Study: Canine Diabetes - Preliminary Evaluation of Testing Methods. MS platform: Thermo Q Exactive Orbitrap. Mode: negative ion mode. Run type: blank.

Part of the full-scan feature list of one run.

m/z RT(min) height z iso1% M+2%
213.053 17.02 9.1e4 - - -
204.053 17.02 7.7e4 - - -
236.069 17.02 6.7e4 - - -
176.070 17.02 4.3e4 - - -
214.061 17.02 4.2e4 - - -
225.078 17.02 3.3e4 - - -
175.038 17.02 3.2e4 - - -
202.037 17.02 3.2e4 - - -
137.060 17.02 2.9e4 - - -
166.050 17.02 2.7e4 - - -
136.015 17.03 1.6e5 - - -
164.034 17.03 1.6e5 - - -
164.047 17.03 1.3e5 - - -
187.050 17.03 1.3e5 - - -
173.035 17.03 1.1e5 - - -
151.063 17.03 1.1e5 - - -
225.090 17.03 1.0e5 - - -
123.007 17.03 9.9e4 - - -
81.045 17.03 9.8e4 - - -
148.028 17.03 8.8e4 - - -
163.039 17.03 7.7e4 - - -
148.076 17.03 5.8e4 - - -
96.020 17.03 5.8e4 - - -
111.033 17.03 5.7e4 - - -
192.053 17.03 5.2e4 - - -
212.069 17.03 4.4e4 - - -
225.053 17.03 3.9e4 - - -
125.023 17.03 3.8e4 - - -
218.068 17.03 3.7e4 - - -
138.067 17.03 3.6e4 - - -
237.090 17.03 3.5e4 - - -
98.012 17.03 1.5e5 - - -
175.051 17.03 1.4e5 - - -
160.027 17.03 1.3e5 - - -
177.042 17.03 1.3e5 - - -
202.074 17.03 1.2e5 - - -
174.055 17.03 9.1e4 - - -
94.012 17.03 8.5e4 - - -
224.069 17.03 8.3e4 - - -
238.085 17.03 7.9e4 - - -
186.067 17.03 7.7e4 - - -
189.066 17.03 7.2e4 - - -
173.083 17.03 6.6e4 - - -
199.038 17.03 6.5e4 - - -
222.054 17.03 6.5e4 - - -
175.026 17.03 6.2e4 - - -
216.053 17.03 4.8e4 - - -
199.050 17.03 4.3e4 - - -
190.037 17.03 4.2e4 - - -
200.046 17.03 4.1e4 - - -
235.062 17.03 3.2e4 - - -
226.061 17.03 2.6e4 - - -
84.022 17.03 1.6e5 - - -
224.081 17.03 4.9e4 - - -
240.100 17.03 3.8e4 - - -
210.066 17.04 1.4e5 - - -
196.051 17.04 9.8e4 - - -
139.039 17.04 3.1e4 - - -
223.074 17.04 1.4e5 - - -
212.937 17.04 3.2e4 - - -
189.042 17.04 9.2e4 - - -
77.014 17.05 1.2e5 - - -
98.024 17.05 7.0e4 - - -
212.058 17.05 6.7e4 - - -
226.074 17.05 2.8e4 - - -
184.027 17.05 1.3e5 - - -
207.043 17.05 1.3e5 - - -
181.028 17.05 1.2e5 - - -
198.042 17.05 1.1e5 - - -
195.031 17.05 1.1e5 - - -
162.031 17.05 1.1e5 - - -
221.058 17.05 9.9e4 - - -
187.063 17.05 8.5e4 - - -
205.027 17.05 8.3e4 - - -
209.047 17.05 8.1e4 - - -
180.057 17.05 7.9e4 - - -
171.020 17.05 7.1e4 - - -
185.035 17.05 7.1e4 - - -
208.050 17.05 6.8e4 - - -
231.042 17.05 6.7e4 - - -
186.055 17.05 6.6e4 - - -
199.063 17.05 6.1e4 - - -
233.058 17.05 5.7e4 - - -
203.036 17.05 5.7e4 - - -
230.047 17.05 5.2e4 - - -
224.058 17.05 5.0e4 - - -
218.035 17.05 4.8e4 - - -
187.038 17.05 4.8e4 - - -
148.003 17.05 4.5e4 - - -
176.047 17.05 4.5e4 - - -
221.047 17.05 4.5e4 - - -
217.039 17.05 4.2e4 - - -
222.066 17.05 4.1e4 - - -
199.026 17.05 3.9e4 - - -
187.026 17.05 3.2e4 - - -
179.024 17.05 1.6e5 - - -
169.016 17.05 1.5e5 - - -
147.044 17.05 1.5e5 - - -
172.052 17.05 1.5e5 - - -
171.934 17.05 1.5e5 - - -
